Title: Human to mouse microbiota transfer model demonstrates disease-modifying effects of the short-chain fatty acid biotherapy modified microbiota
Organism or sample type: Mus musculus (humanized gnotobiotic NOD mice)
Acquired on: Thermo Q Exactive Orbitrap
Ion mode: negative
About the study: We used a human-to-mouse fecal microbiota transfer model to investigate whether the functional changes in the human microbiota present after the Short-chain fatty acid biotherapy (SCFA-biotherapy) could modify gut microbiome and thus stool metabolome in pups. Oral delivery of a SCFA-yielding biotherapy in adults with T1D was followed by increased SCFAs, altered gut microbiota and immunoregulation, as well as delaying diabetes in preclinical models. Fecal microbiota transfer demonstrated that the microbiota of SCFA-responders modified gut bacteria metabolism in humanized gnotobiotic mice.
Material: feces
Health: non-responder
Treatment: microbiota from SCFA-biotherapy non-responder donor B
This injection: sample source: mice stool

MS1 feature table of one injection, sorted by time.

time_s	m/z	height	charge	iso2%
720	187.036	2.3e6	-	-
720	203.033	6.6e5	-	-
720	240.088	4.9e5	-	-
720	138.064	4.2e5	-	-
720	515.199	3.2e5	-	-
720	494.161	2.7e5	-	-
721	354.105	9.3e5	-	-
721	187.061	7.8e5	-	-
721	274.055	6.9e5	-	-
721	284.043	6.2e5	-	-
721	232.029	6.0e5	-	-
721	271.094	5.9e5	-	-
721	186.077	5.9e5	-	-
721	260.040	4.1e5	-	-
721	213.077	4.0e5	-	-
721	513.193	3.4e5	-	-
721	297.145	2.9e5	-	-
721	415.181	2.9e5	-	-
721	345.109	2.7e5	-	-
722	173.082	1.1e6	-	-
722	255.051	2.8e5	-	-
723	286.189	5.0e5	-	-
723	415.176	3.2e5	-	-
723	305.021	3.1e5	-	-
723	102.056	2.9e5	-	-
724	225.049	5.5e5	-	-
724	204.071	3.2e5	-	-
724	160.040	3.0e5	-	-
724	150.056	2.9e5	-	-
724	108.045	2.8e5	-	-
725	222.098	2.3e6	-	-
725	215.093	8.4e5	-	-
725	243.124	8.3e5	-	-
725	205.035	7.6e5	-	-
725	147.066	6.4e5	-	-
725	258.182	4.4e5	-	-
725	258.074	3.8e5	-	-
725	240.054	3.4e5	-	-
725	219.175	3.0e5	-	-
725	208.061	2.6e5	-	-
726	204.030	8.5e5	-	-
726	361.128	5.0e5	-	-
726	252.049	3.2e5	-	-
726	162.077	3.0e5	-	-
727	317.100	2.7e5	-	-
728	237.088	5.5e5	-	-
728	206.067	3.0e5	-	-
728	456.172	2.6e5	-	-
729	231.087	1.4e6	-	-
729	162.031	1.0e6	-	-
729	372.026	8.6e5	-	-
729	202.083	3.5e5	-	-
729	140.035	2.9e5	-	-
729	87.008	2.9e5	-	-
729	161.009	2.8e5	-	-
729	179.035	2.6e6	1	-
729	244.046	2.0e6	-	-
729	316.116	9.9e5	1	-
729	277.117	9.2e5	-	-
729	399.151	4.0e5	-	-
729	299.100	3.9e5	-	-
729	353.147	2.7e5	-	-
730	421.135	7.2e5	1	-
730	315.084	3.4e5	-	-
730	293.047	2.8e5	-	-
730	473.150	2.6e5	-	-
731	119.035	1.6e6	-	-
731	269.126	3.4e5	-	-
731	180.053	2.8e5	-	-
732	153.039	8.6e5	-	-
732	145.062	6.4e5	-	-
732	284.055	2.8e5	-	-
733	347.097	5.3e5	-	-
733	308.100	5.0e5	-	-
733	395.120	3.3e5	-	-
733	124.001	3.2e5	-	-
733	295.129	2.6e5	-	-
734	150.049	2.7e6	1	-
734	128.072	1.4e6	-	-
734	170.997	6.7e5	-	-
734	244.094	5.5e5	-	-
734	268.013	4.9e5	-	-
734	364.123	2.8e5	-	-
734	228.957	2.8e5	-	-
735	203.092	1.6e6	-	-
735	569.114	6.0e5	-	-
735	219.051	5.0e5	-	-
735	328.116	4.5e5	-	-
735	190.054	4.3e5	-	-
735	246.110	4.1e5	-	-
735	218.994	3.3e5	-	-
735	326.088	2.8e5	-	-
735	287.137	2.7e5	-	-
736	345.080	6.4e5	-	-
736	333.146	5.5e5	-	-
736	386.240	5.0e5	-	-
736	211.071	4.2e5	-	-
736	396.129	3.5e5	-	-
736	149.033	3.5e5	-	-
736	302.046	3.1e5	-	-
736	385.024	2.9e5	-	-
737	251.077	2.2e6	-	-
737	372.224	5.6e5	-	-
737	171.028	5.3e5	-	-
737	412.147	3.0e5	-	-
738	204.052	6.6e5	-	-
738	294.903	5.3e5	-	-
738	385.093	3.7e5	-	-
739	409.042	1.6e6	1	-
739	239.115	1.1e6	-	-
739	431.023	4.5e5	-	-
739	139.040	2.7e5	-	-
739	316.066	1.2e6	-	-
739	205.083	8.9e5	-	-
739	180.060	7.4e5	-	-
739	381.028	6.4e5	-	-
739	268.045	2.6e5	-	-
740	387.140	5.5e5	-	-
740	195.030	3.4e5	-	-
740	188.093	3.3e5	-	-
740	255.039	3.3e5	-	-
740	251.056	2.8e5	-	-
741	160.061	1.5e6	-	-
741	383.025	4.0e5	-	-
741	434.129	2.8e5	-	-
742	206.950	1.4e6	-	-
742	511.085	1.2e6	1	-
742	272.125	5.8e5	-	-
742	259.071	3.4e5	-	-
742	246.061	3.1e5	-	-
743	122.085	1.4e6	-	-
743	181.018	3.8e5	-	-
743	533.067	2.9e5	-	-
744	263.056	2.7e6	-	-
744	216.099	1.6e6	1	-
744	258.061	5.5e5	-	-
744	209.013	4.0e5	-	-
744	334.896	3.4e5	-	-
744	152.986	3.3e5	-	-
745	162.960	2.7e6	-	-
745	401.168	9.8e5	-	-
745	209.091	3.3e5	-	-
746	228.932	2.3e6	-	-
746	289.105	5.2e5	-	-
746	282.060	3.1e5	-	-
747	200.056	2.5e6	1	-
747	187.109	1.8e6	1	-
747	320.099	1.4e6	1	-
747	150.042	1.1e6	-	-
747	254.078	8.5e5	-	-
747	227.066	4.6e5	-	-
747	418.145	4.0e5	-	-
747	208.047	3.0e5	-	-
748	242.114	9.9e5	-	-
748	264.060	4.9e5	-	-
748	315.120	3.3e5	-	-
748	377.109	2.7e5	-	-
749	278.088	1.1e6	-	-
749	185.093	3.3e5	-	-
749	338.109	3.1e5	-	-
749	283.068	3.0e5	-	-
749	240.051	3.0e5	-	-
749	140.978	1.5e6	-	-
749	245.067	1.4e6	-	-
749	314.086	4.9e5	-	-
749	458.153	2.7e5	-	-
750	210.077	3.9e5	-	-
750	259.094	3.3e5	-	-
750	144.958	3.2e5	-	-
750	217.119	3.2e5	-	-
750	315.204	3.1e5	-	-
750	203.076	2.7e5	-	-
750	203.997	2.6e5	-	-
751	180.078	1.9e6	1	-
751	228.099	1.4e6	-	-
751	233.103	1.2e6	-	-
751	136.088	1.0e6	-	-
751	185.012	8.8e5	-	-
751	239.103	3.6e5	-	-
752	321.082	1.0e6	-	-
752	244.021	3.7e5	-	-
752	346.113	3.6e5	-	-
752	272.922	2.9e5	-	-
752	356.121	2.6e5	-	-
753	200.068	2.7e6	-	-
753	191.020	1.2e6	-	-
753	261.087	6.3e5	-	-
753	345.142	3.5e5	-	-
753	217.035	3.2e5	-	-
753	174.041	3.0e5	-	-
753	87.009	3.0e5	-	-
753	364.117	2.6e5	-	-
754	449.130	5.6e5	-	-
754	304.049	4.6e5	-	-
754	341.146	4.1e5	-	-
754	197.056	3.6e5	-	-
754	210.088	2.8e5	-	-
755	249.005	8.8e5	-	-
755	243.049	8.2e5	-	-
755	145.984	4.1e5	-	-
755	132.030	4.0e5	-	-
755	359.193	3.3e5	-	-
756	300.120	1.5e6	-	-
756	175.072	9.7e5	-	-
756	215.067	8.2e5	-	-
756	365.135	6.9e5	1	-
756	159.041	4.6e5	-	-
756	243.099	3.1e5	-	-
757	137.036	5.7e5	-	-
757	234.098	4.3e5	-	-
757	206.997	2.6e5	-	-
758	160.098	3.9e5	-	-
759	220.083	8.3e5	-	-
759	266.078	7.5e5	-	-
759	227.000	4.0e5	-	-
759	361.162	3.9e5	-	-
759	314.070	3.3e5	-	-
759	385.161	3.1e5	-	-
759	470.265	2.9e5	-	-
759	160.040	2.9e5	-	-
759	198.040	2.8e5	-	-
759	155.002	2.3e6	-	-
759	282.084	2.2e6	-	-
759	320.173	6.0e5	-	-
759	227.014	5.3e5	-	-
759	202.060	5.0e5	-	-
759	332.110	3.3e5	-	-
759	379.150	3.2e5	-	-
760	381.139	1.6e6	1	12
760	168.078	9.8e5	-	-
760	257.078	8.9e5	-	-
760	293.109	7.5e5	-	-
760	120.070	6.1e5	-	-
760	276.073	4.8e5	-	-
760	182.013	3.8e5	-	-
761	163.061	2.4e6	-	-
761	222.070	9.3e5	-	-
761	325.101	6.1e5	-	-
761	213.088	5.7e5	-	-
761	387.152	3.5e5	-	-
761	339.072	3.1e5	-	-
761	215.033	2.7e5	-	-
762	360.160	1.9e6	-	-
762	158.082	1.2e6	-	-
762	352.043	5.6e5	-	-
762	333.028	3.9e5	-	-
762	403.121	3.9e5	-	-
762	192.059	3.3e5	-	-
762	171.078	2.6e5	-	-
763	175.061	1.5e6	-	-
763	268.083	8.5e5	-	-
763	297.120	7.3e5	-	-
763	287.125	6.1e5	-	-
763	214.049	2.6e5	-	-
764	273.109	1.1e6	-	-
764	252.088	5.4e5	-	-
764	225.049	5.1e5	-	-
764	373.125	4.9e5	-	-
764	218.103	4.6e5	-	-
764	292.167	4.1e5	-	-
764	199.029	3.8e5	-	-
764	513.328	3.8e5	-	-
764	265.041	2.6e5	-	-
765	178.072	2.5e6	-	-
765	303.120	1.7e6	-	-
765	152.083	5.3e5	-	-
765	287.051	3.1e5	-	-
765	321.065	2.7e5	-	-
766	286.188	1.6e6	1	-
766	281.088	7.8e5	-	-
766	154.062	7.4e5	-	-
766	288.072	5.6e5	-	-
766	201.077	5.2e5	-	-
766	371.098	4.5e5	-	-
766	304.066	3.3e5	-	-
766	255.099	3.3e5	-	-
766	155.035	3.2e5	-	-
766	345.214	2.8e5	-	-
766	357.143	2.7e5	-	-
767	245.043	1.3e6	-	-
767	283.093	4.8e5	-	-
767	156.078	4.7e5	-	-
767	218.055	3.5e5	-	-
767	239.056	3.2e5	-	-
767	298.105	2.9e5	-	-
767	144.030	2.6e5	-	-
768	296.100	2.5e6	-	-
768	405.071	1.2e6	-	-
768	196.073	9.6e5	-	-
768	318.082	5.4e5	-	-
768	403.087	2.7e5	-	-
769	154.014	9.1e5	-	-
769	299.087	5.5e5	-	-
769	413.130	4.2e5	-	-
769	311.077	2.7e5	-	-
769	194.043	1.5e6	-	-
769	122.025	1.0e6	-	-
770	232.082	1.3e6	-	-
770	325.079	4.5e5	-	-
770	277.092	4.0e5	-	-
770	345.166	2.8e5	-	-
771	288.122	1.3e6	-	-
771	284.076	6.5e5	-	-
771	117.019	5.1e5	-	-
771	224.067	4.0e5	-	-
772	190.072	2.0e6	1	-
772	313.056	6.7e5	-	-
772	208.054	5.3e5	-	-
772	246.061	4.8e5	-	-
772	136.033	3.9e5	-	-
772	259.186	2.9e5	-	-
772	539.103	2.9e5	-	-
773	162.077	8.9e5	-	-
773	281.066	7.3e5	-	-
773	713.472	4.0e5	-	-
773	357.077	4.0e5	-	-
773	110.025	3.0e5	-	-
774	263.097	5.3e5	-	-
774	307.098	2.7e5	-	-
775	451.328	5.9e5	-	-
776	258.182	1.8e6	-	-
776	183.027	5.1e5	-	-
776	148.077	5.1e5	-	-
777	158.119	2.1e6	-	-
777	284.045	1.1e6	-	-
777	156.943	8.5e5	-	-
777	239.077	8.4e5	-	-
777	348.081	6.9e5	-	-
777	232.094	5.5e5	-	-
777	368.098	3.5e5	-	-
777	342.118	3.2e5	-	-
777	85.029	3.0e5	-	-
777	342.165	2.8e5	-	-
778	289.069	7.6e5	-	-
778	144.103	4.3e5	-	-
778	126.905	3.7e5	-	-
779	167.021	1.8e6	-	-
779	99.045	6.2e5	-	-
779	328.133	4.0e5	-	-
779	326.084	3.8e5	-	-
779	189.003	3.4e5	-	-
779	432.151	3.4e5	-	-
779	165.052	2.9e5	-	-
779	295.129	2.7e5	-	-
779	253.093	2.1e6	-	-
779	94.980	2.0e6	-	-
779	282.109	1.6e6	-	-
779	302.088	6.9e5	-	-
779	273.121	5.3e5	-	-
780	113.036	1.6e6	-	-
780	545.171	5.6e5	-	-
780	165.026	4.7e5	-	-
780	206.103	3.9e5	-	-
780	339.192	3.6e5	-	-
780	139.038	3.5e5	-	-
780	180.050	2.8e5	-	-
781	245.114	1.8e6	-	-
781	362.183	1.8e6	1	-
781	267.072	1.5e6	-	-
781	343.031	1.1e6	-	-
781	190.094	9.3e5	-	-
781	185.012	8.3e5	-	-
781	308.013	5.2e5	-	-
781	354.142	3.9e5	-	-
781	159.077	2.9e5	-	-
782	145.062	8.4e5	-	-
782	419.141	7.9e5	-	-
782	132.066	7.9e5	-	-
782	187.022	5.9e5	-	-
782	461.151	3.4e5	-	-
782	330.131	3.0e5	-	-
782	186.077	2.8e5	-	-
782	362.109	2.6e5	-	-
783	89.024	4.8e5	-	-
783	489.145	3.8e5	1	-
783	267.097	3.0e5	-	-
783	547.186	2.7e5	-	-
784	280.104	1.7e6	-	-
784	242.041	1.5e6	-	-
784	468.172	5.2e5	-	-
784	151.061	4.5e5	-	-
784	384.165	3.8e5	-	-
784	365.013	3.4e5	-	-
785	237.040	2.6e6	1	-
785	197.045	1.3e6	-	-
785	165.055	6.4e5	-	-
785	203.052	6.0e5	-	-
785	165.018	4.2e5	-	-
785	230.114	4.0e5	-	-
785	288.082	3.1e5	-	-
786	258.109	1.0e6	-	-
786	220.061	3.0e5	-	-
787	296.086	1.0e6	-	-
787	242.067	7.5e5	-	-
787	211.028	3.1e5	-	-
787	450.125	2.9e5	-	-
788	229.083	3.2e5	-	-
789	201.040	1.4e6	-	-
789	182.997	1.3e6	-	-
789	222.915	3.3e5	-	-
